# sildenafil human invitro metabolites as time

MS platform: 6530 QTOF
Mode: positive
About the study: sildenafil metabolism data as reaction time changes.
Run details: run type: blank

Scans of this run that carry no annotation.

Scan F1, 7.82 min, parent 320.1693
strong (>30%): 202.9028 212.8273 220.9191 230.8811
medium (5-30%): 115.0864 122.9505 135.9056 184.8931 198.9253 231.8596

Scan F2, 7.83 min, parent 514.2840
strong (>30%): 117.0554 208.0771 256.8637
medium (5-30%): 100.0433 136.0685 164.1215 223.1655 352.8320 381.2585 428.2131

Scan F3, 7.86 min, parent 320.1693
strong (>30%): 100.9253 125.0562 130.8720 152.9101 159.8985 174.8992 202.9096 225.8777 244.8720
medium (5-30%): 230.8754

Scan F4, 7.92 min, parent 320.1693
strong (>30%): 202.9080
medium (5-30%): 112.8970 125.0547 134.8889 140.9500 152.9068 156.8861 172.8680 220.9159 276.8262

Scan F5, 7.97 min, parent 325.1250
strong (>30%): 202.9034
medium (5-30%): 109.0724 136.9254 140.8946 172.8587 184.8919 211.8615 220.8649 264.8734 312.8199

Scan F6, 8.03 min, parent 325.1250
strong (>30%): 202.9059 220.9128 290.7440
medium (5-30%): 120.9528 147.9026 152.9021 206.8201 214.8581 232.8483 278.8409

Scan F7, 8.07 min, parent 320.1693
strong (>30%): 134.8893 150.9082 159.8896 202.9065 232.8674 275.8320
medium (5-30%): 119.8952 168.9029 215.8622 223.8136

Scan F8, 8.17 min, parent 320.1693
strong (>30%): 104.8976 125.0587 152.9015 202.9075 215.8611 220.9077
medium (5-30%): 157.8755 186.8730 232.8753 303.7803

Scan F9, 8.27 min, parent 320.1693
strong (>30%): 122.9507 139.0015 141.8902 147.8973 148.8389 152.9033 184.9067 200.9219 202.9113 212.8577

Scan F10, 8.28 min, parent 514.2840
strong (>30%): 100.0445 159.0876 216.0469 272.7894 311.1050 334.7959 370.2816 404.7848
medium (5-30%): 120.0795 305.7669

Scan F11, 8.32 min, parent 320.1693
strong (>30%): 114.9821 122.9557 147.8937 148.8343 202.9091 213.8777 220.9196 242.8675
medium (5-30%): 150.9051 217.0366

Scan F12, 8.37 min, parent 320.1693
strong (>30%): 152.9026 202.9063 220.9217 256.8228
medium (5-30%): 100.0494 115.9538 142.8984 182.8623 182.9010 221.8777

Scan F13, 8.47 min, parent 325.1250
strong (>30%): 112.9680 152.8976 162.9821 194.9762 202.9035 204.9021 214.8591 220.9098
medium (5-30%): 187.8637 270.0828

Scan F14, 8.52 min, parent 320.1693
strong (>30%): 100.9099 125.0642 141.9124 184.8935 202.9057 232.8517
medium (5-30%): 117.0751 152.9015 186.9188 194.8576

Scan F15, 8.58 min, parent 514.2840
strong (>30%): 100.0465 101.0459 212.0973 221.0693 248.8396 264.0721 362.7535 378.7823
medium (5-30%): 112.0834 272.8482

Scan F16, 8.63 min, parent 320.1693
strong (>30%): 114.8955 202.9076 220.9193
medium (5-30%): 100.0494 141.0552 142.9379 147.8988 152.8950 159.8950 184.8976

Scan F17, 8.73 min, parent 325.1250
strong (>30%): 168.9012 169.9290 187.8738 192.8898 202.9024 212.8578 227.0377 291.8239
medium (5-30%): 246.9035 267.1284

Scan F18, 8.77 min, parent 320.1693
strong (>30%): 202.9019 220.9038
medium (5-30%): 100.0489 112.9661 128.9380 140.9575 152.9044 176.8514 184.8932 188.0609

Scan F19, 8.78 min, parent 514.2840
strong (>30%): 100.0478 265.9362
medium (5-30%): 100.0935 136.0612 223.8234 244.1590 323.1621 329.8269 342.7168 350.7983

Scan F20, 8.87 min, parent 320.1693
strong (>30%): 125.0574 202.9077
medium (5-30%): 100.0437 123.0065 130.8716 152.9023 171.0658 190.8466 214.8651 256.8297

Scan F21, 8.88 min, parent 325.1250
strong (>30%): 130.9589 182.8767 192.0684 194.8834 202.9080 204.9228 220.9147 232.8657 244.1011
medium (5-30%): 140.9134

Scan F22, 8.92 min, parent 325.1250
strong (>30%): 127.8739 146.8822 202.9114 204.9091 212.8624 221.0008 280.8836
medium (5-30%): 110.9045 145.1029 218.8580

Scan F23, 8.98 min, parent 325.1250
strong (>30%): 147.0377 162.0523 184.8983 202.9026 214.8436 220.9146 224.0865 233.8990 282.1779
medium (5-30%): 174.8742

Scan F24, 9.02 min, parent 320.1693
strong (>30%): 100.0518 121.9998 145.0947 176.1351 179.9162 202.9099 240.8493
medium (5-30%): 184.8859 197.8564 220.9230

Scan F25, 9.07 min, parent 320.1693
strong (>30%): 152.9057 200.9228 202.9097
medium (5-30%): 100.0472 101.0499 145.9170 151.8907 197.8431 220.9135 256.8027

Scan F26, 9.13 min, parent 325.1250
strong (>30%): 106.0708 110.9778 128.8697 137.0234 202.9099 231.8598
medium (5-30%): 118.9394 178.8805 185.9062 187.8749

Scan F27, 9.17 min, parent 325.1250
strong (>30%): 118.9140 147.9023 187.8681 202.9048
medium (5-30%): 136.9027 165.9105 202.9737 204.8860 212.8728 284.7854

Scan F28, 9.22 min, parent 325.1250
strong (>30%): 152.8658 176.8846 184.8958 186.8872 191.9671 202.9075 204.9051 220.9173
medium (5-30%): 135.0393 214.8579

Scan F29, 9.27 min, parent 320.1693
strong (>30%): 100.0447 115.0051 134.8904 153.9069 198.8884 202.9074 220.9192
medium (5-30%): 144.9117 160.9800 192.9444

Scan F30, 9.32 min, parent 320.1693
strong (>30%): 100.0480 104.9893 117.0565 152.9000 182.8971 202.9053 215.8590 220.9164 256.8236 280.8874
